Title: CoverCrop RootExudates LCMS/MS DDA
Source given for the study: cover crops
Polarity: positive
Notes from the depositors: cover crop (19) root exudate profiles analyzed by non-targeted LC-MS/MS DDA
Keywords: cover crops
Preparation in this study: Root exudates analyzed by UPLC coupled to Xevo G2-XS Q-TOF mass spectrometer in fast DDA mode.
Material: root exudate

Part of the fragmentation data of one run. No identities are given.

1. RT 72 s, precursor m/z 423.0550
Minor (≤ 10 %): 110.9813 183.9903 347.0416 212.9996 232.0297 157.8015 270.9783 287.0253 86.9804 167.0778 270.9892 154.9738
Moderate (10–50 %): 231.0308 213.0103 154.9653 187.0260
Major (> 50 %): 231.0171

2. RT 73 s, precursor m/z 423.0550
Minor (≤ 10 %): 115.0075 213.0264 112.0419 270.9819 110.9689 151.0060 140.0695 319.0478
Moderate (10–50 %): 187.0302 213.0105 154.9656
Major (> 50 %): 231.0175

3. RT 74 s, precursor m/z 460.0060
Minor (≤ 10 %): 188.0641 372.7724 211.9364 325.9875 286.9232 341.1306 366.9862 200.0780 137.9375 281.1214 382.1949 254.0954 329.0896
Moderate (10–50 %): 215.0449 267.9682 269.9718
Major (> 50 %): 268.9799 215.0576

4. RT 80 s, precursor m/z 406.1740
Minor (≤ 10 %): 158.1000 306.1154 260.1531 283.0438 187.0315
Moderate (10–50 %): 178.1319 388.2019 244.1680 226.1456 215.0375 171.0586 178.1230 112.1159 344.1833 99.0246 388.1876 187.0196
Major (> 50 %): 244.1534

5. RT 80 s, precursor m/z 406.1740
Moderate (10–50 %): 388.2001 112.1183 215.0397 153.0399 178.1267 273.0922 226.1480 171.0586 226.1629 215.0214 97.0164 245.1467 330.9576 263.1720 171.0494 262.1720 217.0315
Major (> 50 %): 244.1549

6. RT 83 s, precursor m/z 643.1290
Minor (≤ 10 %): 452.0725 237.0366 259.0306 466.1563 433.0616 390.0831 452.0577 451.1703 445.9807 453.0572 526.2421 318.0634 387.1713 597.0128
Moderate (10–50 %): 259.0168 489.0412 484.1810
Major (> 50 %): 451.0688

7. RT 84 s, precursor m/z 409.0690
Minor (≤ 10 %): 373.0615 374.0961 119.0309 243.0337 199.0371 135.9861 173.0361 216.0534 315.0361 129.0120 173.0503 71.0204 99.0635 221.0921 243.0475 237.0434
Moderate (10–50 %): 199.0238
Major (> 50 %): 217.0288

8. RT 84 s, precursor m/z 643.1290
Minor (≤ 10 %): 250.0985 364.0799 260.0211 429.0774 281.1579 149.0718 477.0096 596.9532 379.0440 452.0198 452.0858 262.1642 237.0351 452.2663
Moderate (10–50 %): 451.0635 259.0276 259.0150
Major (> 50 %): 451.0819

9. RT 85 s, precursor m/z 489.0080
Moderate (10–50 %): 346.9909 471.0305 83.0890 202.0204 235.0105 274.9901 219.0355 470.9897 350.9735 471.0620 282.9487 215.0509 384.9737
Major (> 50 %): 253.0102 412.9792 394.9734 471.0165 100.1202

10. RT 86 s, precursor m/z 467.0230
Minor (≤ 10 %): 219.0247 275.9851 390.9807 422.9337 118.0882 252.9904 254.0195 186.1196 260.9607 121.0238
Moderate (10–50 %): 274.9967 449.0359 347.0126 390.9894 253.0101 276.7857 292.9828
Major (> 50 %): 274.9823

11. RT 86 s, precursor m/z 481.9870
Minor (≤ 10 %): 377.9700 447.0027 278.9432 371.1352 378.9677 292.7204 336.9998 291.9661
Moderate (10–50 %): 307.9586 237.0301 237.0398 333.9791 234.9339 235.0534 219.0237 289.9590 465.0141
Major (> 50 %): 290.9584

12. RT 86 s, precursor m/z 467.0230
Minor (≤ 10 %): 449.0529 431.0313 351.0399 274.9576 225.0318 347.0069 314.9422 347.9936 237.0323 276.9898
Moderate (10–50 %): 449.0353 450.0363 253.0036
Major (> 50 %): 274.9878

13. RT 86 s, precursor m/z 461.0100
Minor (≤ 10 %): 269.9850 216.0508 294.9871 299.1276 366.9715 259.0073 153.9942 286.9478 334.9715 196.9874 223.0224 443.0914 192.9185 220.1207
Moderate (10–50 %): 215.0532 181.0017 216.0658
Major (> 50 %): 268.9730

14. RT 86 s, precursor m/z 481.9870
Minor (≤ 10 %): 464.9961 291.0137 313.0031 264.9762 289.9689 338.9954 291.9457 184.0606 360.0996 202.9697 273.9162 215.0595
Moderate (10–50 %): 237.0333 307.9586 465.0132 154.9663
Major (> 50 %): 290.9631 290.9488

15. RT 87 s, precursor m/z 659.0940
Minor (≤ 10 %): 390.9982 449.0367 511.8200 449.0550 387.1491 469.0439 274.9904 466.9991 542.2142 419.0663 485.9850 390.9752 461.1230 585.7225
Moderate (10–50 %): 468.0603 468.0424
Major (> 50 %): 467.0575 467.0389

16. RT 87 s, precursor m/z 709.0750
Moderate (10–50 %): 690.0996 448.2910 337.1785 515.9877 692.9196 215.0505 475.0428 504.0081 466.9799 495.1145 506.7564 691.0822 470.4993
Major (> 50 %): 495.0489 237.0379 473.0474 496.0346 506.0107

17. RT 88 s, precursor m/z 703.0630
Minor (≤ 10 %): 510.9890 683.0718 512.0352 237.0281 513.9868 609.0137 607.1083 413.3483 215.0439 604.9014 490.0320 684.1372 685.0732 238.0398
Moderate (10–50 %): 489.0267 511.0156 685.0494
Major (> 50 %): 703.0734

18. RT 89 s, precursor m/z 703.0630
Minor (≤ 10 %): 490.0248 215.0461 234.1239 685.0634 683.0679 511.0449 604.9050 541.0842 400.0276 237.0370 687.0460 471.3297 510.1967
Moderate (10–50 %): 489.0258 511.0073 511.0258 512.0336
Major (> 50 %): 703.0698

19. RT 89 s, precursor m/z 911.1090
Minor (≤ 10 %): 491.0173 806.0065 503.9970 610.1907 864.8209 689.0908 681.0129 705.0337 906.0006 701.0109 721.0374 531.2150 815.5110
Moderate (10–50 %): 720.0450 526.9742 718.9973 823.1186
Major (> 50 %): 719.0453

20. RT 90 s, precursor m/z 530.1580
Minor (≤ 10 %): 271.0906 385.0681 239.0081 258.0099 367.0666 345.1166 386.1274 96.0399 246.0812
Moderate (10–50 %): 215.0490 215.0573 100.1106 431.0651 368.0376 431.0821 432.0891 197.0447
Major (> 50 %): 413.0677

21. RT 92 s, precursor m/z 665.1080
Minor (≤ 10 %): 237.0410 215.0461 414.3695 474.1014 397.0069 138.9790 453.0407
Moderate (10–50 %): 474.0639
Major (> 50 %): 473.0532 473.0694

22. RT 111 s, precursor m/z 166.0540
Minor (≤ 10 %): 103.0544 104.0623 133.0181 84.9396 119.0913 91.0509 94.0584 108.0463 124.0697 150.0472 81.0573 93.0551 103.0437 133.0063
Moderate (10–50 %): 120.0811
Major (> 50 %): 84.9614

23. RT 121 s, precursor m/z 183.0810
Minor (≤ 10 %): 137.1078 98.9858 114.0960 137.0846 104.0458 70.9579 92.9623 148.0379 80.0513 101.9413
Moderate (10–50 %): 124.8956 124.9061 100.9330 108.0499 97.9771 108.0447 56.9444
Major (> 50 %): 97.9692

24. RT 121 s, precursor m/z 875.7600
Minor (≤ 10 %): 632.1766 612.0031 786.2141 770.8935 785.7512 130.0114 818.2242 569.1648 714.9545 774.1656 145.0520 85.0282 326.0679 702.8782
Moderate (10–50 %): 785.2374 633.2052 479.1187
Major (> 50 %): 875.7509

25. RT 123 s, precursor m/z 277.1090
Moderate (10–50 %): 140.0683 201.0465 158.0831 160.0608 99.0441 158.0892 201.0561 132.0660 214.0774 57.0414 236.9131 74.0583 159.0503 259.1131 146.0562 205.0238 107.0833
Major (> 50 %): 98.0616

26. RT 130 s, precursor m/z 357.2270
Minor (≤ 10 %): 141.9815 83.0856 114.0826 154.0864 183.9799 206.1564 161.0766 165.0992 183.0298
Moderate (10–50 %): 158.1079 159.1268 199.0852 151.0411 76.0389 279.0873 108.0797 160.0827
Major (> 50 %): 158.1222

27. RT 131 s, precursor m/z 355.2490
Minor (≤ 10 %): 156.1165 157.1343 146.0401 319.0891 244.1106 98.0998 246.1443 103.0585 228.9834 236.1353 75.0665
Moderate (10–50 %): 74.0599 157.1438 143.9492 199.1608 311.2295
Major (> 50 %): 156.1455 156.1361

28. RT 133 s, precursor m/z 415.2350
Minor (≤ 10 %): 217.1270 114.0580 217.1352 315.0975 205.0516 133.0975
Moderate (10–50 %): 134.0435 116.0363 134.0521
Major (> 50 %): 216.1251

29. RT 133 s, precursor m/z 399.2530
Minor (≤ 10 %): 152.9770 232.0958 282.1398 112.0739 222.0811 206.0812 206.0512 317.0285 213.0087 196.0656 209.0883 80.0446 146.1205
Moderate (10–50 %): 182.1353 182.1427 185.0146
Major (> 50 %): 200.1513 200.1424

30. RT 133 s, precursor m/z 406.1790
Minor (≤ 10 %): 388.2032 226.1384 226.1511 245.1638 162.0743 245.1515 112.1198 262.1657 227.1550
Moderate (10–50 %): 144.0664
Major (> 50 %): 244.1544

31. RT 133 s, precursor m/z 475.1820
Minor (≤ 10 %): 458.1636 352.0416 74.0614 375.0672 398.1931 256.1282 348.9323 365.1129 370.0987 349.0409 439.0853 158.0565 336.9933 317.1199
Moderate (10–50 %): 200.0623 200.0739 261.0960
Major (> 50 %): 260.0861

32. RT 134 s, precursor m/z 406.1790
Minor (≤ 10 %): 144.0673 178.1231 262.1639 144.0589 162.0741
Moderate (10–50 %): 226.1433 245.1585
Major (> 50 %): 244.1555

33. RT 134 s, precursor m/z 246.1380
Moderate (10–50 %): 128.0717 206.1516 82.0636 100.0709 118.0490 82.0695 83.0887 228.1546 81.0356 99.0453 205.1469 84.0470 228.0958 91.0567 118.0945
Major (> 50 %): 100.0769 228.1690 101.0610

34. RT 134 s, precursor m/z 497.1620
Minor (≤ 10 %): 238.0811 437.1530 190.0088 229.0783 297.0858 194.0695 191.0257 283.0916 361.1484 398.0993 212.0644 398.0804 285.3253 353.0232 170.0920 258.1676
Moderate (10–50 %): 437.1700
Major (> 50 %): 282.0725

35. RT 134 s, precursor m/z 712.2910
Minor (≤ 10 %): 407.2183 497.1774 244.1593 406.1990 245.1542 244.1507 497.1879 387.0847 512.1349 498.0923 513.1526 499.2036 89.1010 238.1000 672.2025 262.1678
Moderate (10–50 %): 406.2159
Major (> 50 %): 712.2936

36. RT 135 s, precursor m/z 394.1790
Minor (≤ 10 %): 262.1648
Moderate (10–50 %): 226.1432 376.1972 245.1589
Major (> 50 %): 244.1545

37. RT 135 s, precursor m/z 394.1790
Minor (≤ 10 %): 245.1607 262.1653
Moderate (10–50 %): 226.1436 376.2001
Major (> 50 %): 244.1546

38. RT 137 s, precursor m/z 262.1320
Minor (≤ 10 %): 174.1501 226.1442 130.0894 144.0671 174.1444 156.1340 98.0973 149.0808
Moderate (10–50 %): 112.1130 221.1297 244.1549 221.1385
Major (> 50 %): 222.1270

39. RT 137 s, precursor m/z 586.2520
Minor (≤ 10 %): 127.0360 510.8999 569.2617 310.0748 387.0605 83.0792 353.1017 183.1172
Moderate (10–50 %): 243.1821 406.2042 263.1715 263.1828 85.0381 394.0121
Major (> 50 %): 568.2570 244.1585 262.1701 262.1601

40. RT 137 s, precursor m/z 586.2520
Minor (≤ 10 %): 503.9565 263.1659 469.0559 561.4848 164.0764 226.1448 367.1664 223.9845
Moderate (10–50 %): 569.2629 262.1577 568.2378 227.1589 263.1750 245.1568 424.2242
Major (> 50 %): 244.1570 262.1693 568.2637

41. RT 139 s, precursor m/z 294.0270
Minor (≤ 10 %): 184.0988 110.9815 128.0522 168.0338 155.9775
Moderate (10–50 %): 174.0557 100.1078 232.0586 149.0282 186.0461 130.0325 166.0931 163.0504 176.0979 163.0354 176.1492
Major (> 50 %): 186.0555 213.0057

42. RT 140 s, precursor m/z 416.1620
Minor (≤ 10 %): 217.1094 242.0957 398.2181 128.0765 217.0804 114.0905 165.0666 143.1267 255.0965 257.0778 226.1695 245.1527 308.0449 144.1322 380.1705
Moderate (10–50 %): 245.0672 276.0813
Major (> 50 %): 275.0764

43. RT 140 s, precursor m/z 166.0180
Minor (≤ 10 %): 93.0603 91.0543 120.0875 139.0503 79.0524 77.0416 96.0711 138.0541 81.0361 107.9017 92.0485
Moderate (10–50 %): 84.9679 120.0483 121.0874 106.0630 120.0373 94.0283
Major (> 50 %): 84.9602

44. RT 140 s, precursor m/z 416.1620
Minor (≤ 10 %): 317.1103 255.1126 130.0576 215.0482 367.1166 324.1904 110.0987 119.0631
Moderate (10–50 %): 255.0955 165.0728 258.0693 276.0814 165.0602 215.0566 245.0655 295.0790 287.0743
Major (> 50 %): 275.0727

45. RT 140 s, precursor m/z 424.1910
Minor (≤ 10 %): 222.1340 140.0534 135.0829 97.0348 293.1118 359.1221 333.1587 388.1906 406.1802 304.1545 276.0057 260.1534 407.2118 262.1731 168.1097 185.1068
Moderate (10–50 %): 244.1550
Major (> 50 %): 112.1142

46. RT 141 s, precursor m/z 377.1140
Moderate (10–50 %): 359.1323 206.0875 275.0804 174.1568 111.0968 178.1378 195.0931 229.1039 240.0895 137.0507 241.0847 240.0749 275.1139 232.1603 172.0622
Major (> 50 %): 160.0686 232.1474 245.1043

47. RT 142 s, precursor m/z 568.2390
Minor (≤ 10 %): 513.6112 227.1637 505.1505
Moderate (10–50 %): 178.1289 226.1479 245.1666 208.1348 179.1323 551.2642 262.1617 216.0004 361.0028 367.1970 552.1893 550.2282
Major (> 50 %): 244.1548 178.1201 550.2504

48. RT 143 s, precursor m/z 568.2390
Minor (≤ 10 %): 505.8280 226.1538 263.1577 551.2501 341.2126 226.1277 415.0779 126.0523 353.0921
Moderate (10–50 %): 244.1728 178.1301 178.1197 262.1655 118.0929 226.1443 208.1438
Major (> 50 %): 550.2538 244.1562

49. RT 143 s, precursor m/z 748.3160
Minor (≤ 10 %): 413.6615 526.8611 731.2951 577.6586 220.0436 731.3382 262.1640 720.1436 228.1622 406.2088 504.9857 178.1269 268.0919 679.0493 245.1512
Moderate (10–50 %): 244.1527
Major (> 50 %): 730.3160 748.3235

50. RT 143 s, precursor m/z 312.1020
Minor (≤ 10 %): 125.9956 137.0819 124.0785 186.0556 164.0676 115.0196 138.0276 213.0779 250.1544 233.1268 128.0743 171.9839 190.0611
Moderate (10–50 %): 181.0910 148.0695 135.0332
Major (> 50 %): 180.0861 180.0963

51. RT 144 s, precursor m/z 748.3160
Minor (≤ 10 %): 712.3048 363.0984 487.2307 244.1755 291.0775 443.1587 565.0497 230.1116 469.0724 732.2545 612.0279 226.0785
Moderate (10–50 %): 244.1548 731.3114 730.3371 731.3389
Major (> 50 %): 730.3059 748.3201

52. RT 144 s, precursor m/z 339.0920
Minor (≤ 10 %): 163.0461 220.1320 205.1156 95.0567
Moderate (10–50 %): 163.0352 293.1581 175.0547 182.0820 133.0301 253.0058 206.0772 257.9945 229.0534 204.0303 147.0460 189.0911 147.0405
Major (> 50 %): 174.0565

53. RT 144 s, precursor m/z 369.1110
Minor (≤ 10 %): 178.1329 204.0567 151.0509 159.0690 164.0305 211.0485 139.0569 88.0661 167.0429
Moderate (10–50 %): 149.0741 333.1937 220.0785 181.0898 151.0618 177.0701 191.0884
Major (> 50 %): 219.0759 150.0539

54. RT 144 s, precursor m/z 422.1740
Minor (≤ 10 %): 157.1223 245.0992 361.0754 186.0568 380.2660 404.2133 111.0565
Moderate (10–50 %): 276.1496 258.1401 265.1291 226.1423 112.1187 207.1131 233.0674 307.1470 422.1689 297.0228
Major (> 50 %): 244.1605

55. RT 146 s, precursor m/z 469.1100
Moderate (10–50 %): 233.0649 297.1253 372.0202 404.1047
Major (> 50 %): 127.0413 177.0847 256.0740 250.0275 267.0071 219.9982 438.6711 391.1121 228.0133 393.0745 434.0790 397.1561 410.0117 127.0456

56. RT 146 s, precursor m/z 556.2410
Minor (≤ 10 %): 275.0826 539.2518 423.0625 350.0211 377.1677 244.1732 376.1261 537.2229 392.1386 269.0513
Moderate (10–50 %): 406.2059 406.2238 538.2712 244.1539 539.2311 407.2153 539.2757
Major (> 50 %): 538.2516

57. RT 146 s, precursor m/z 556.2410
Minor (≤ 10 %): 245.1584 521.1400 437.1944 177.0829 441.1051 391.1826 475.1752 520.2358 174.0822 369.1396 152.0531
Moderate (10–50 %): 244.1605 406.2048 538.2328 244.1508 539.2380 226.1463
Major (> 50 %): 538.2534

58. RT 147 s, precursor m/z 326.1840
Minor (≤ 10 %): 177.1338 86.0997 206.1251 132.1021 180.0361 151.0605 112.0374 159.0574 164.1018 153.0162 81.0779
Moderate (10–50 %): 114.0902 220.1602 70.0674 180.8685 115.1026 168.1129
Major (> 50 %): 176.1288

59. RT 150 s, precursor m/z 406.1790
Minor (≤ 10 %): 389.1161 127.1061 212.1646 306.1246 216.9820 262.1676 112.1194 227.1414 210.1467 160.8056
Moderate (10–50 %): 388.1922 112.1119 152.9082 178.1246 389.2068 96.0496 250.9140
Major (> 50 %): 244.1545

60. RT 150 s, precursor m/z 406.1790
Minor (≤ 10 %): 226.1460 144.0620 184.1009 326.1680 389.1933 146.0210 262.1584 126.0572 286.1705 264.9677
Moderate (10–50 %): 244.1643 388.1932 245.1583 112.1127 178.1205 317.0548 388.2104
Major (> 50 %): 244.1536

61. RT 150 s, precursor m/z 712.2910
Minor (≤ 10 %): 610.8615 388.1953 227.1506 509.1823 695.3288 707.2329 226.1461 228.1621 226.1374 208.1311
Moderate (10–50 %): 694.3132 262.1668 695.2965 178.1233 228.1714 178.1331
Major (> 50 %): 694.2890 244.1546

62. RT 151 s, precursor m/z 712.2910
Minor (≤ 10 %): 227.1481 208.1321 245.1577 263.1732 569.2833 178.1324 388.2091 550.8533 568.2448 323.1048
Moderate (10–50 %): 244.1641 695.2921 178.1236 388.1948 226.1441
Major (> 50 %): 694.2886 262.1638 244.1530

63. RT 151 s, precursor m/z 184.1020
Minor (≤ 10 %): 68.0567 107.0125 124.0895 112.9590 108.0498 79.0224 156.0683 114.0620 121.0441 139.0739 83.0893
Moderate (10–50 %): 84.9622 126.0313 84.9575 124.1232 81.0694 107.0862
Major (> 50 %): 124.1120

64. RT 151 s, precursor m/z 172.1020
Minor (≤ 10 %): 102.0453 72.9405 83.0880 104.0548 155.0649 71.9318 155.0574 84.9790 90.9818 89.9407 55.0583 113.0254 147.0094 83.0800 156.0627
Moderate (10–50 %): 129.0658 102.0548
Major (> 50 %): 129.0586

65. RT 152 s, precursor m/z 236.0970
Moderate (10–50 %): 136.0356 108.0447 176.1166 149.0656 111.0574 182.1015 150.9636 134.0967 176.1055 110.0522 154.0637 139.0842 191.1219 219.1124 133.1021 138.1040
Major (> 50 %): 154.0497 136.0446

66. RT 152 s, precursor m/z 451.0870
Minor (≤ 10 %): 246.0350 169.0179 143.0019 271.0455 375.0715 406.1257 276.1765 376.0669 115.0185 290.1645 433.0376
Moderate (10–50 %): 375.0558 186.9882 201.0420
Major (> 50 %): 245.0329

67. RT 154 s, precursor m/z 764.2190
Minor (≤ 10 %): 467.0662 204.0955 297.2156 391.1732 685.0583 368.1119 516.0992 618.0745 281.0781 363.1115 557.1381 513.0510 394.0565
Moderate (10–50 %): 618.1631 412.1411 618.1476
Major (> 50 %): 764.2254 456.1147

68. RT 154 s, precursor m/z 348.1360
Moderate (10–50 %): 244.1546 174.1456 330.1491 174.1562 97.0303 286.1664 139.0406 248.0561 230.0716 128.0764 169.0943 141.1128 197.1300 266.1183 169.0829 348.1346
Major (> 50 %): 126.0562 330.1579

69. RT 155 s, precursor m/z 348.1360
Moderate (10–50 %): 126.0495 286.1677 330.1550 144.0652 268.1571 98.0980 98.0648 218.0861 144.0740 97.0278 208.1303 96.0807 156.1338 303.1009 187.0626 85.0303 174.1531
Major (> 50 %): 126.0559

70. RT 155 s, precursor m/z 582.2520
Moderate (10–50 %): 564.2402 247.0992 145.0496 291.0308 388.8291 228.1659 456.0996 402.2177 127.0465 208.1362 113.0576 334.8148 401.2020
Major (> 50 %): 564.2619 565.2610 178.1236 244.1556 202.9794

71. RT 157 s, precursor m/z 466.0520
Moderate (10–50 %): 259.9987 160.9496 160.9605 159.9831 259.9874 315.9967 316.9960 178.1301 273.9737 158.9726 186.9722 448.1685 303.1883 257.0077 286.1623 449.1865
Major (> 50 %): 261.0040 202.9619

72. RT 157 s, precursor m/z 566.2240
Minor (≤ 10 %): 549.2269 530.2301 147.0425 504.1290 368.1765 121.0872 129.0656 450.0919 415.1280 269.0832 447.0874 531.2184 259.0216 375.1307
Moderate (10–50 %): 295.0708 548.2023 549.2629
Major (> 50 %): 548.2343

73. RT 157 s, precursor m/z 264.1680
Moderate (10–50 %): 131.0875 157.1551 167.0839 157.1435 175.1558 182.0376 138.0550 156.1388 201.0689 164.0350 229.0868 166.0877 174.1487 149.0204 189.1039 115.0965 127.0809
Major (> 50 %): 182.0498

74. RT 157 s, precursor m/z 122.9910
Minor (≤ 10 %): 78.0409 66.0449 83.0630 79.0389 65.0431 79.0552 108.0836
Moderate (10–50 %): 80.0566 78.0352 108.0690 78.0275 79.0436
Major (> 50 %): 80.0500 96.0450
